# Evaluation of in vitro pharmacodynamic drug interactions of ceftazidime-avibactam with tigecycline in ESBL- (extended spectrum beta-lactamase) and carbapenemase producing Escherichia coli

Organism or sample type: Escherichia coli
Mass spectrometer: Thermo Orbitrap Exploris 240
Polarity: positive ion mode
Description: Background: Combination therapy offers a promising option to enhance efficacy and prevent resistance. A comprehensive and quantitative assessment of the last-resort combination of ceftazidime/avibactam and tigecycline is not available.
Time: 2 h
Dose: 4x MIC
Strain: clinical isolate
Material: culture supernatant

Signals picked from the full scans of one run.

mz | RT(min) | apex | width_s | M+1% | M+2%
360.1585 | 1.84 | 5.7e6 | 9 | 15 | -
227.0814 | 1.84 | 2.1e6 | 6 | 19 | -
120.0806 | 1.84 | 1.6e6 | 10 | - | -
179.1177 | 1.84 | 1.3e6 | 6 | - | -
125.1072 | 1.84 | 5.6e5 | 8 | - | -
122.0730 | 1.86 | 1.3e6 | 6 | - | -
489.2736 | 1.88 | 2.2e6 | 6 | 28 | -
602.2849 | 1.88 | 1.1e6 | 7 | 42 | -
479.2627 | 1.88 | 1.0e6 | 17 | 35 | -
756.5219 | 1.88 | 7.6e5 | 16 | - | -
267.1703 | 1.88 | 6.4e5 | 6 | - | -
332.3309 | 1.89 | 5.4e6 | 16 | - | -
272.1603 | 1.89 | 5.3e6 | 10 | 12 | -
199.1440 | 1.89 | 4.4e6 | 27 | - | -
604.3366 | 1.89 | 3.9e6 | 9 | 35 | -
473.2755 | 1.89 | 3.7e6 | 10 | 34 | -
360.2126 | 1.89 | 2.9e6 | 27 | 16 | 9
317.1340 | 1.89 | 2.8e6 | 17 | 19 | -
304.2996 | 1.89 | 2.8e6 | 13 | - | -
330.2384 | 1.89 | 2.7e6 | 13 | 19 | -
137.1072 | 1.89 | 2.6e6 | 6 | - | -
313.1545 | 1.89 | 2.3e6 | 12 | - | -
510.3281 | 1.89 | 2.2e6 | 29 | - | -
570.3490 | 1.89 | 2.2e6 | 17 | 35 | -
323.1388 | 1.89 | 2.1e6 | 7 | 30 | -
415.2549 | 1.89 | 2.0e6 | 24 | - | -
101.1072 | 1.89 | 2.0e6 | 6 | - | -
149.1072 | 1.89 | 2.0e6 | 6 | - | -
487.3122 | 1.89 | 1.9e6 | 11 | 31 | -
245.1774 | 1.89 | 1.8e6 | 15 | - | -
245.1923 | 1.89 | 1.8e6 | 16 | - | -
560.4012 | 1.89 | 1.7e6 | 15 | 32 | -
399.2599 | 1.89 | 1.7e6 | 34 | - | -
505.3016 | 1.89 | 1.6e6 | 4 | 26 | -
374.2284 | 1.89 | 1.5e6 | 45 | - | -
459.2598 | 1.89 | 1.5e6 | 27 | 32 | -
218.1022 | 1.89 | 1.5e6 | 10 | - | -
171.1491 | 1.89 | 1.4e6 | 39 | - | -
400.2551 | 1.89 | 1.4e6 | 7 | 24 | -
516.3390 | 1.89 | 1.4e6 | 10 | 25 | -
350.2069 | 1.89 | 1.4e6 | 6 | - | -
414.2790 | 1.89 | 1.3e6 | 5 | - | -
167.1177 | 1.89 | 1.3e6 | 12 | - | -
470.2969 | 1.89 | 1.3e6 | 42 | - | -
492.2893 | 1.89 | 1.2e6 | 21 | - | -
352.1322 | 1.89 | 1.1e6 | 5 | - | -
247.1897 | 1.89 | 1.1e6 | 4 | - | -
330.2294 | 1.89 | 1.1e6 | 14 | - | -
519.2444 | 1.89 | 1.1e6 | 12 | 22 | -
378.1474 | 1.89 | 1.1e6 | 6 | - | -
638.3211 | 1.89 | 1.0e6 | 7 | - | -
618.3493 | 1.89 | 9.6e5 | 6 | - | -
315.2104 | 1.89 | 9.2e5 | 26 | - | -
251.1569 | 1.89 | 9.1e5 | 14 | - | -
268.1291 | 1.89 | 8.0e5 | 13 | - | -
523.2579 | 1.89 | 7.5e5 | 5 | - | -
479.2972 | 1.89 | 7.3e5 | 17 | - | -
329.2199 | 1.89 | 7.0e5 | 5 | - | -
503.2165 | 1.89 | 6.9e5 | 18 | - | -
558.3491 | 1.89 | 6.7e5 | 22 | - | -
429.2340 | 1.89 | 6.2e5 | 21 | - | -
148.0603 | 1.89 | 6.1e5 | 15 | - | -
87.0996 | 1.89 | 5.8e5 | 23 | - | -
615.4067 | 1.89 | 5.8e5 | 21 | - | -
667.4017 | 1.89 | 5.6e5 | 13 | - | -
61.2969 | 1.89 | 5.6e5 | 9 | - | -
210.1600 | 1.89 | 5.6e5 | 6 | - | -
561.3126 | 1.89 | 5.4e5 | 12 | - | -
388.2076 | 1.89 | 5.3e5 | 36 | - | -
463.2888 | 1.91 | 2.4e6 | 15 | 24 | -
195.0763 | 1.91 | 1.4e6 | 6 | - | -
564.3024 | 1.91 | 1.0e6 | 6 | - | -
212.1029 | 1.91 | 1.0e6 | 6 | - | -
320.1238 | 1.92 | 5.5e6 | 10 | 15 | -
105.0698 | 1.92 | 4.7e6 | 5 | - | -
122.0963 | 1.92 | 4.0e6 | 5 | - | -
302.1133 | 1.92 | 2.0e6 | 6 | - | -
120.0806 | 1.92 | 1.5e6 | 4 | - | -
378.2385 | 1.94 | 1.2e6 | 10 | - | -
590.3295 | 1.94 | 1.0e6 | 13 | 33 | -
783.5407 | 1.94 | 8.9e5 | 18 | - | -
691.4497 | 1.94 | 7.4e5 | 12 | 42 | -
562.2499 | 1.94 | 6.0e5 | 4 | - | -
631.4379 | 1.95 | 6.8e5 | 15 | - | -
511.3316 | 1.95 | 5.3e5 | 30 | - | -
245.1494 | 1.97 | 5.4e6 | 15 | 14 | -
584.3646 | 1.97 | 4.9e6 | 10 | 30 | -
227.1025 | 1.97 | 3.9e6 | 9 | - | -
471.2445 | 1.97 | 2.8e6 | 27 | 25 | -
582.3124 | 1.97 | 1.0e6 | 9 | 32 | -
473.2967 | 1.97 | 9.5e5 | 16 | - | -
175.0864 | 1.97 | 7.8e5 | 6 | - | -
681.4172 | 1.97 | 7.8e5 | 13 | 36 | -
201.1596 | 1.97 | 6.3e5 | 11 | - | -
244.2019 | 1.97 | 6.0e5 | 7 | - | -
521.2966 | 1.97 | 5.8e5 | 13 | - | -
340.1865 | 1.98 | 4.6e6 | 17 | - | -
507.2422 | 1.98 | 1.1e6 | 10 | 29 | -
120.0806 | 2.00 | 1.9e6 | 6 | - | -
378.2134 | 2.00 | 6.1e5 | 8 | - | -
185.0919 | 2.01 | 1.4e6 | 9 | - | -
251.1429 | 2.01 | 7.9e5 | 6 | - | -
344.2427 | 2.03 | 2.1e6 | 6 | - | -
341.1897 | 2.03 | 8.6e5 | 15 | - | -
226.1186 | 2.03 | 6.6e5 | 10 | - | -
273.1266 | 2.05 | 1.3e6 | 10 | - | -
440.1811 | 2.05 | 1.3e6 | 11 | 32 | -
97.0759 | 2.05 | 8.3e5 | 5 | - | -
371.2074 | 2.05 | 7.2e5 | 9 | - | -
588.4322 | 2.08 | 5.1e6 | 11 | 30 | 9
659.4694 | 2.08 | 5.0e6 | 13 | 32 | 7
671.4694 | 2.08 | 4.1e6 | 16 | 41 | 10
298.1758 | 2.08 | 1.5e6 | 9 | - | -
622.4163 | 2.08 | 1.3e6 | 14 | - | -
719.4693 | 2.08 | 1.2e6 | 9 | 50 | -
339.1660 | 2.08 | 8.9e5 | 20 | - | -
443.2497 | 2.08 | 7.9e5 | 21 | - | -
679.4374 | 2.08 | 7.5e5 | 9 | - | -
608.4009 | 2.08 | 6.4e5 | 10 | - | -
76.3894 | 2.08 | 6.2e5 | 7 | - | -
675.4640 | 2.08 | 6.2e5 | 11 | - | -
594.3965 | 2.09 | 6.8e6 | 10 | 35 | 6
574.4169 | 2.09 | 4.7e6 | 10 | 32 | 6
382.2100 | 2.09 | 2.8e6 | 10 | 21 | -
86.0948 | 2.09 | 2.7e6 | 11 | - | -
165.1021 | 2.09 | 1.5e6 | 9 | - | -
251.1412 | 2.09 | 1.2e6 | 29 | - | -
87.0996 | 2.09 | 7.0e5 | 13 | - | -
293.1129 | 2.11 | 3.7e6 | 5 | 13 | -
709.4823 | 2.11 | 3.6e6 | 7 | 34 | 10
345.2513 | 2.11 | 3.1e6 | 8 | - | -
314.1709 | 2.11 | 1.0e6 | 11 | 23 | -
326.2434 | 2.11 | 9.7e5 | 8 | - | -
86.0641 | 2.11 | 7.7e5 | 9 | - | -
725.4564 | 2.11 | 7.4e5 | 7 | - | -
185.1647 | 2.12 | 4.1e6 | 11 | 11 | -
366.2358 | 2.12 | 3.7e6 | 11 | 20 | -
305.1705 | 2.12 | 8.9e5 | 18 | - | -
585.4326 | 2.12 | 5.5e5 | 10 | - | -
573.4047 | 2.14 | 2.4e6 | 9 | - | -
707.4662 | 2.14 | 1.4e6 | 7 | 43 | -
135.0914 | 2.14 | 9.2e5 | 6 | - | -
269.1857 | 2.14 | 9.1e5 | 7 | - | -
170.0810 | 2.14 | 8.6e5 | 10 | - | -
352.1322 | 2.14 | 7.4e5 | 11 | - | -
344.3404 | 2.14 | 6.6e5 | 9 | - | -
212.1027 | 2.15 | 1.3e6 | 7 | - | -
346.1429 | 2.15 | 6.2e5 | 15 | - | -
132.1017 | 2.17 | 6.1e6 | 28 | - | -
106.0497 | 2.17 | 1.1e6 | 96 | - | -
228.4166 | 2.17 | 9.4e5 | 9 | - | -
247.1109 | 2.17 | 7.8e5 | 9 | - | -
102.0548 | 2.18 | 1.1e6 | 58 | - | -
369.2130 | 2.18 | 8.2e5 | 14 | - | -
226.1185 | 2.18 | 6.8e5 | 6 | - | -
343.2356 | 2.20 | 2.8e6 | 10 | - | -
364.2202 | 2.20 | 1.8e6 | 12 | - | -
277.1218 | 2.20 | 1.6e6 | 10 | - | -
414.2788 | 2.20 | 1.4e6 | 9 | - | -
102.1024 | 2.20 | 1.3e6 | 5 | - | -
380.1942 | 2.20 | 1.3e6 | 9 | 22 | -
85.5602 | 2.20 | 6.2e5 | 8 | - | -
677.4218 | 2.20 | 5.8e5 | 12 | - | -
392.1813 | 2.22 | 3.3e6 | 13 | 20 | -
211.1440 | 2.22 | 2.8e6 | 23 | 15 | -
183.1491 | 2.22 | 1.5e6 | 10 | - | -
215.1025 | 2.22 | 1.2e6 | 12 | - | -
123.0915 | 2.22 | 9.5e5 | 11 | - | -
705.4514 | 2.22 | 7.6e5 | 8 | 35 | -
347.1598 | 2.22 | 5.5e5 | 12 | - | -
657.4535 | 2.23 | 3.3e6 | 12 | 38 | -
70.0639 | 2.23 | 2.8e6 | 13 | - | -
342.2491 | 2.23 | 2.5e6 | 8 | - | -
130.0497 | 2.23 | 1.8e6 | 86 | - | -
231.1763 | 2.23 | 1.1e6 | 23 | - | -
279.1337 | 2.23 | 9.6e5 | 18 | - | -
219.1338 | 2.23 | 9.3e5 | 30 | - | -
323.1388 | 2.23 | 8.9e5 | 8 | - | -
219.0796 | 2.23 | 8.5e5 | 10 | - | -
228.4184 | 2.23 | 6.7e5 | 10 | - | -
342.3237 | 2.23 | 5.8e5 | 13 | - | -
253.1538 | 2.23 | 5.6e5 | 19 | - | -
289.1544 | 2.25 | 5.1e6 | 6 | 20 | -
70.0650 | 2.25 | 3.6e6 | 98 | - | -
120.0806 | 2.25 | 3.5e6 | 10 | 10 | -
118.0861 | 2.25 | 2.7e6 | 75 | - | -
408.2491 | 2.25 | 2.5e6 | 10 | 24 | -
592.3811 | 2.25 | 1.6e6 | 11 | 32 | -
570.3854 | 2.25 | 1.5e6 | 8 | 27 | -
231.1776 | 2.25 | 1.2e6 | 24 | - | -
280.1674 | 2.25 | 8.0e5 | 7 | - | -
231.1584 | 2.25 | 6.4e5 | 30 | - | -
309.1806 | 2.25 | 6.0e5 | 9 | - | -
72.0806 | 2.26 | 4.6e6 | 13 | - | -
669.4535 | 2.26 | 3.6e6 | 13 | 35 | -
120.0654 | 2.26 | 2.5e6 | 172 | - | -
306.1445 | 2.26 | 2.1e6 | 9 | 21 | -
780.5214 | 2.26 | 7.1e5 | 8 | - | -
229.1616 | 2.26 | 6.7e5 | 12 | - | -
647.3752 | 2.26 | 5.4e5 | 7 | - | -
514.3230 | 2.28 | 2.2e6 | 31 | - | -
264.1458 | 2.28 | 9.0e5 | 28 | - | -
135.0915 | 2.28 | 8.8e5 | 6 | - | -
120.0781 | 2.28 | 5.9e5 | 9 | - | -
136.0616 | 2.29 | 3.7e6 | 6 | - | -
271.1651 | 2.29 | 1.6e6 | 9 | 12 | -
289.1391 | 2.29 | 9.4e5 | 13 | - | -
768.5218 | 2.29 | 9.3e5 | 10 | 49 | -
229.1614 | 2.29 | 6.3e5 | 10 | - | -
300.1551 | 2.31 | 2.0e6 | 17 | - | -
231.1622 | 2.31 | 1.4e6 | 21 | - | -
482.2969 | 2.31 | 1.3e6 | 12 | 26 | -
410.1707 | 2.31 | 1.0e6 | 10 | 37 | -
362.2106 | 2.31 | 6.2e5 | 11 | - | -
251.1408 | 2.32 | 1.3e6 | 37 | - | -
229.1470 | 2.32 | 8.0e5 | 13 | - | -
259.1286 | 2.32 | 6.1e5 | 12 | - | -
377.1452 | 2.34 | 9.9e5 | 7 | - | -
677.4343 | 2.37 | 1.1e6 | 9 | 40 | -
515.3264 | 2.37 | 6.2e5 | 19 | - | -
356.2652 | 2.37 | 5.9e5 | 9 | - | -
505.3015 | 2.38 | 6.1e6 | 12 | 25 | 6
139.0500 | 2.38 | 3.1e6 | 8 | 9 | -
277.1178 | 2.38 | 3.1e6 | 12 | 19 | -
245.1771 | 2.38 | 2.4e6 | 12 | - | -
449.2732 | 2.38 | 1.2e6 | 11 | - | -
378.2384 | 2.38 | 9.7e5 | 15 | - | -
74.0963 | 2.38 | 9.5e5 | 8 | - | -
553.2287 | 2.38 | 7.7e5 | 9 | - | -
374.1706 | 2.38 | 7.2e5 | 10 | - | -
87.0996 | 2.38 | 6.5e5 | 12 | - | -
465.2470 | 2.38 | 5.5e5 | 9 | - | -
229.1472 | 2.40 | 7.7e5 | 24 | - | -
754.5059 | 2.41 | 1.8e6 | 8 | 47 | 14
245.2390 | 2.41 | 1.3e6 | 19 | - | -
337.2230 | 2.41 | 1.1e6 | 17 | - | -
303.1912 | 2.41 | 8.9e5 | 9 | - | -
618.3491 | 2.41 | 6.8e5 | 11 | 44 | -
245.1359 | 2.41 | 5.6e5 | 8 | - | -
355.1759 | 2.41 | 5.5e5 | 9 | - | -
245.1777 | 2.43 | 4.4e6 | 15 | - | -
306.1081 | 2.43 | 2.0e6 | 7 | - | -
268.1037 | 2.43 | 2.0e6 | 8 | - | -
288.0975 | 2.43 | 1.6e6 | 6 | - | -
87.0996 | 2.43 | 9.3e5 | 8 | - | -
231.1641 | 2.43 | 8.9e5 | 6 | - | -
228.4167 | 2.43 | 8.3e5 | 32 | - | -
229.1619 | 2.43 | 7.5e5 | 24 | - | -
550.2864 | 2.45 | 2.0e6 | 6 | 23 | -
657.3961 | 2.45 | 1.7e6 | 18 | - | -
521.2967 | 2.45 | 8.7e5 | 7 | 34 | -
604.3332 | 2.45 | 8.4e5 | 10 | 37 | -
505.2288 | 2.45 | 6.8e5 | 20 | - | -
525.3754 | 2.45 | 6.3e5 | 8 | - | -
457.2761 | 2.45 | 5.5e5 | 9 | - | -
199.1803 | 2.46 | 2.2e6 | 19 | 12 | -
358.2082 | 2.46 | 1.5e6 | 7 | - | -
489.3642 | 2.46 | 1.2e6 | 10 | 35 | -
544.3334 | 2.46 | 1.2e6 | 13 | 33 | -
209.1283 | 2.46 | 1.0e6 | 18 | - | -
323.1387 | 2.46 | 7.5e5 | 9 | - | -
562.3802 | 2.46 | 6.0e5 | 17 | - | -
187.1439 | 2.46 | 5.7e5 | 17 | - | -
246.1829 | 2.48 | 4.1e6 | 18 | 9 | -
572.4010 | 2.48 | 3.5e6 | 13 | 29 | -
360.1931 | 2.48 | 1.4e6 | 16 | - | -
305.1492 | 2.48 | 1.4e6 | 9 | 25 | -
253.1570 | 2.48 | 1.2e6 | 36 | - | -
61.2969 | 2.48 | 1.1e6 | 19 | - | -
397.2440 | 2.48 | 5.7e5 | 12 | - | -
376.2228 | 2.49 | 3.5e6 | 11 | 19 | -
245.1923 | 2.49 | 3.4e6 | 19 | - | -
560.4011 | 2.49 | 2.2e6 | 24 | - | -
245.1324 | 2.49 | 1.1e6 | 11 | - | -
537.3752 | 2.49 | 8.8e5 | 7 | - | -
511.3596 | 2.49 | 7.7e5 | 4 | - | -
426.3070 | 2.49 | 7.6e5 | 7 | - | -
658.3989 | 2.49 | 7.3e5 | 9 | - | -
575.4202 | 2.49 | 5.6e5 | 13 | - | -
576.3958 | 2.51 | 8.1e5 | 13 | - | -
132.1017 | 2.52 | 5.7e6 | 16 | - | -
89.0418 | 2.52 | 8.1e5 | 6 | - | -
445.3018 | 2.52 | 6.9e5 | 15 | - | -
392.1927 | 2.54 | 1.4e6 | 8 | 27 | -
231.1625 | 2.54 | 1.0e6 | 18 | - | -
561.4046 | 2.54 | 9.7e5 | 18 | - | -
590.3542 | 2.54 | 6.3e5 | 21 | - | -
228.1423 | 2.54 | 5.6e5 | 12 | - | -
558.3856 | 2.55 | 1.6e6 | 15 | 31 | -
118.1225 | 2.55 | 1.5e6 | 10 | - | -
574.4169 | 2.55 | 1.3e6 | 12 | - | -
120.0806 | 2.55 | 1.2e6 | 4 | - | -
268.1290 | 2.57 | 3.9e6 | 9 | 12 | -
251.1416 | 2.57 | 1.7e6 | 40 | - | -
741.4938 | 2.57 | 9.1e5 | 13 | - | -
580.3817 | 2.57 | 8.1e5 | 11 | 39 | -
451.2312 | 2.57 | 7.8e5 | 8 | - | -
328.2069 | 2.57 | 6.8e5 | 17 | - | -
566.3655 | 2.58 | 1.1e6 | 24 | 40 | -
851.5583 | 2.58 | 5.8e5 | 11 | 45 | -
273.1320 | 2.58 | 5.7e5 | 31 | - | -
227.1389 | 2.60 | 3.0e6 | 15 | - | -
461.2730 | 2.60 | 1.9e6 | 14 | - | -
468.2449 | 2.60 | 1.1e6 | 16 | - | -
767.5092 | 2.60 | 1.0e6 | 17 | - | -
231.1775 | 2.60 | 8.6e5 | 7 | - | -
94.0650 | 2.60 | 8.4e5 | 9 | - | -
477.2468 | 2.60 | 8.1e5 | 11 | 28 | -
435.2574 | 2.60 | 7.7e5 | 9 | - | -
228.1706 | 2.62 | 1.5e6 | 13 | - | -
231.1623 | 2.62 | 1.1e6 | 5 | - | -
258.1445 | 2.62 | 1.0e6 | 13 | - | -
306.1082 | 2.62 | 9.9e5 | 7 | - | -
715.4225 | 2.62 | 9.4e5 | 15 | 43 | -
642.4258 | 2.62 | 5.9e5 | 6 | - | -
740.4906 | 2.63 | 2.1e6 | 13 | - | -
120.0806 | 2.63 | 1.3e6 | 6 | - | -
137.0456 | 2.63 | 1.1e6 | 7 | - | -
366.1786 | 2.63 | 1.0e6 | 17 | 24 | -
498.3281 | 2.63 | 9.0e5 | 12 | - | -
245.1333 | 2.63 | 8.3e5 | 12 | - | -
288.0976 | 2.63 | 5.9e5 | 6 | - | -
251.0946 | 2.63 | 5.5e5 | 35 | - | -
578.3655 | 2.65 | 3.2e6 | 23 | 33 | -
254.1172 | 2.65 | 9.6e5 | 31 | - | -
677.4198 | 2.65 | 5.4e5 | 11 | - | -
766.5060 | 2.66 | 2.7e6 | 14 | - | -
251.1586 | 2.66 | 1.9e6 | 24 | - | -
253.1572 | 2.66 | 1.6e6 | 27 | - | -
169.1335 | 2.66 | 8.3e5 | 13 | - | -
641.4222 | 2.66 | 7.8e5 | 35 | - | -
557.3731 | 2.66 | 7.7e5 | 23 | - | -
293.1129 | 2.68 | 3.2e6 | 18 | - | -
330.2291 | 2.68 | 2.6e6 | 18 | - | -
385.2805 | 2.68 | 8.7e5 | 10 | - | -
259.1109 | 2.68 | 8.6e5 | 11 | - | -
255.1701 | 2.68 | 8.0e5 | 18 | - | -
328.2094 | 2.69 | 1.7e6 | 11 | - | -
328.2356 | 2.69 | 1.6e6 | 14 | - | -
659.4328 | 2.69 | 6.6e5 | 29 | - | -
627.3701 | 2.69 | 5.6e5 | 14 | - | -
643.4380 | 2.71 | 2.9e6 | 37 | 38 | 9
530.3177 | 2.71 | 5.8e5 | 23 | - | -
663.4061 | 2.71 | 5.6e5 | 32 | - | -
798.4590 | 2.71 | 5.4e5 | 21 | 63 | -
229.1182 | 2.72 | 6.4e6 | 14 | 10 | -
457.2289 | 2.72 | 2.3e6 | 14 | 24 | -
329.2200 | 2.72 | 2.2e6 | 13 | - | -
183.1126 | 2.72 | 1.5e6 | 17 | - | -
653.3858 | 2.72 | 6.7e5 | 18 | - | -
251.0969 | 2.72 | 5.5e5 | 17 | - | -
121.0759 | 2.72 | 5.4e5 | 9 | - | -
287.1599 | 2.74 | 2.0e6 | 39 | - | -
90.0548 | 2.75 | 2.2e6 | 103 | - | -
300.1551 | 2.77 | 1.6e6 | 19 | - | -
166.0722 | 2.77 | 7.9e5 | 9 | - | -
183.1490 | 2.77 | 7.9e5 | 16 | - | -
576.3131 | 2.77 | 6.1e5 | 24 | 38 | 96
81.0334 | 2.77 | 5.4e5 | 8 | - | -
556.3697 | 2.79 | 2.2e6 | 36 | - | -
245.1494 | 2.79 | 1.3e6 | 23 | 14 | -
521.2238 | 2.79 | 8.4e5 | 9 | 33 | -
370.1968 | 2.79 | 6.1e5 | 10 | - | -
275.1023 | 2.79 | 5.6e5 | 7 | - | -
326.1707 | 2.80 | 1.6e6 | 16 | - | -
361.1986 | 2.80 | 9.6e5 | 11 | - | -
106.0497 | 2.80 | 9.6e5 | 27 | - | -
229.1477 | 2.80 | 8.9e5 | 20 | - | -
180.1493 | 2.80 | 6.2e5 | 9 | - | -
251.1566 | 2.82 | 1.8e6 | 22 | - | -
687.4098 | 2.82 | 6.3e5 | 13 | 31 | -
594.3851 | 2.82 | 5.6e5 | 12 | 40 | -
61.0395 | 2.83 | 1.4e6 | 7 | - | -
251.1613 | 2.83 | 1.1e6 | 30 | - | -
539.3181 | 2.83 | 1.0e6 | 17 | 35 | -
749.4068 | 2.83 | 1.0e6 | 10 | - | -
280.1672 | 2.83 | 5.9e5 | 11 | - | -
360.1952 | 2.85 | 5.1e6 | 13 | - | -
72.0807 | 2.86 | 4.0e6 | 5 | - | -
252.1474 | 2.86 | 3.1e6 | 52 | - | -
124.0391 | 2.86 | 1.2e6 | 19 | - | -
307.1111 | 2.86 | 6.1e5 | 6 | - | -
120.0806 | 2.88 | 1.8e6 | 10 | - | -
306.1082 | 2.88 | 1.7e6 | 7 | - | -
251.1431 | 2.88 | 1.7e6 | 28 | - | -
247.1188 | 2.88 | 1.6e6 | 16 | - | -
231.1775 | 2.88 | 1.1e6 | 28 | - | -
288.0976 | 2.88 | 1.1e6 | 6 | - | -
554.2812 | 2.88 | 5.8e5 | 19 | - | -
251.2032 | 2.88 | 5.6e5 | 33 | - | -
156.1130 | 2.89 | 1.1e6 | 7 | - | -
272.1391 | 2.89 | 6.7e5 | 11 | - | -
229.1472 | 2.91 | 9.4e5 | 23 | - | -
558.3278 | 2.92 | 1.9e6 | 19 | 28 | -
721.3867 | 2.92 | 1.6e6 | 15 | 31 | 14
378.2133 | 2.94 | 1.1e6 | 22 | - | -
164.0705 | 2.94 | 6.7e5 | 11 | - | -
408.2490 | 2.97 | 6.0e6 | 12 | 24 | 3
114.0660 | 2.97 | 3.6e6 | 6 | - | -
721.4485 | 2.97 | 9.7e5 | 13 | 38 | -
